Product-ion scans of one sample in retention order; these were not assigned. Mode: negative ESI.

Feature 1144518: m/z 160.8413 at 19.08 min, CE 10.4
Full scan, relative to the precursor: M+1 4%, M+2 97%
main peaks (above 25% of base peak): 160.8415
other peaks (below 25%): 143.8438	118.9288	118.9079

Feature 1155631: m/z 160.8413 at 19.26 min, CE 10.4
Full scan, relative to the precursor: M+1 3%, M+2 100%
main peaks (above 25% of base peak): 160.8423
other peaks (below 25%): 130.8662	118.8851

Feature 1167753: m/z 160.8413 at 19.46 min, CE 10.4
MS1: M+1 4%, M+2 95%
main peaks (above 25% of base peak): 160.8376
other peaks (below 25%): 114.8943

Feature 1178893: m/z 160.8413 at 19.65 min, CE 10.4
main peaks (above 25% of base peak): 160.8389	144.8939	125.8714	116.9009

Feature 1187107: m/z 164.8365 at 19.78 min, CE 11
main peaks (above 25% of base peak): 164.8339
other peaks (below 25%): 139.0311

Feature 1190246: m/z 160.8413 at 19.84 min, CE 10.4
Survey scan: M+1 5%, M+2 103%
main peaks (above 25% of base peak): 160.8398	143.9266	118.0100
other peaks (below 25%): 141.9375	128.8702	116.9267

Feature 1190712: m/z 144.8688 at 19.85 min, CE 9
main peaks (above 25% of base peak): 144.8674
other peaks (below 25%): 104.9778

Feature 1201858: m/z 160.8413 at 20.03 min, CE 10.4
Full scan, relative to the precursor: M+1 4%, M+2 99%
main peaks (above 25% of base peak): 160.8399	119.0217	118.0251
other peaks (below 25%): 118.9876

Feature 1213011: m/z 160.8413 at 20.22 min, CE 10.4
main peaks (above 25% of base peak): 160.8392
other peaks (below 25%): 118.8927	116.8969	116.8729

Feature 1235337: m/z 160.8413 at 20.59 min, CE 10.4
main peaks (above 25% of base peak): 160.8404
other peaks (below 25%): 116.9228

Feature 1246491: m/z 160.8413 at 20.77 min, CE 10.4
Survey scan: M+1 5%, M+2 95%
main peaks (above 25% of base peak): 160.8434
other peaks (below 25%): 143.8438	127.8721	119.0040	118.0275	116.9269

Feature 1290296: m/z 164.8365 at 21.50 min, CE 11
main peaks (above 25% of base peak): 164.8351	148.9244
other peaks (below 25%): 135.0456	132.8659	124.0153	116.9868

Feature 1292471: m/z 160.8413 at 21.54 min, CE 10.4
main peaks (above 25% of base peak): 160.8411

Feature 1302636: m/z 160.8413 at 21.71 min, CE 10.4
main peaks (above 25% of base peak): 160.8416
other peaks (below 25%): 119.0408	118.0286

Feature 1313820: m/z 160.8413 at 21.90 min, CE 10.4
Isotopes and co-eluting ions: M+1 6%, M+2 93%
main peaks (above 25% of base peak): 160.8416
other peaks (below 25%): 118.0211

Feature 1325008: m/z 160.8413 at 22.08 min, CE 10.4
main peaks (above 25% of base peak): 160.8411	108.0104
other peaks (below 25%): 119.0144	118.9155	118.8943

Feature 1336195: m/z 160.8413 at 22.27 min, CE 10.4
main peaks (above 25% of base peak): 160.8430
other peaks (below 25%): 119.0146	118.9952	118.9268	116.9263

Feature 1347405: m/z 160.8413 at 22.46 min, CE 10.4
main peaks (above 25% of base peak): 160.8396	118.0291
other peaks (below 25%): 143.8856	140.9932	134.0198	118.0124	116.9003

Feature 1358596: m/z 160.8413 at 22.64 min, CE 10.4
main peaks (above 25% of base peak): 160.8390	119.0143
other peaks (below 25%): 118.0289	104.3302

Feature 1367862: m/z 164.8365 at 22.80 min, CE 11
main peaks (above 25% of base peak): 164.8367	125.0147
other peaks (below 25%): 123.0421	121.0475	116.9933

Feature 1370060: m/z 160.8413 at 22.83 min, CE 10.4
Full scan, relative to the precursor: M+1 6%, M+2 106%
main peaks (above 25% of base peak): 160.8418
other peaks (below 25%): 142.9890	118.8917	118.0438	118.0286

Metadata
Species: Homo sapiens
Acquired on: Agilent 6550 QTOF
Preparation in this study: Chloroform-methanol (2:1) extraction split into aqueous and organic fractions, reconstituted in methanol-water with reserpine internal standard; HILIC and RPLC on Agilent 6550 Q-TOF, positive and negative ionization.
Run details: clinical group: unexplained infertility; material: follicular fluid; method: RPLC negative mode; fertility status: UI; sample source: Follicular fluid
Dataset: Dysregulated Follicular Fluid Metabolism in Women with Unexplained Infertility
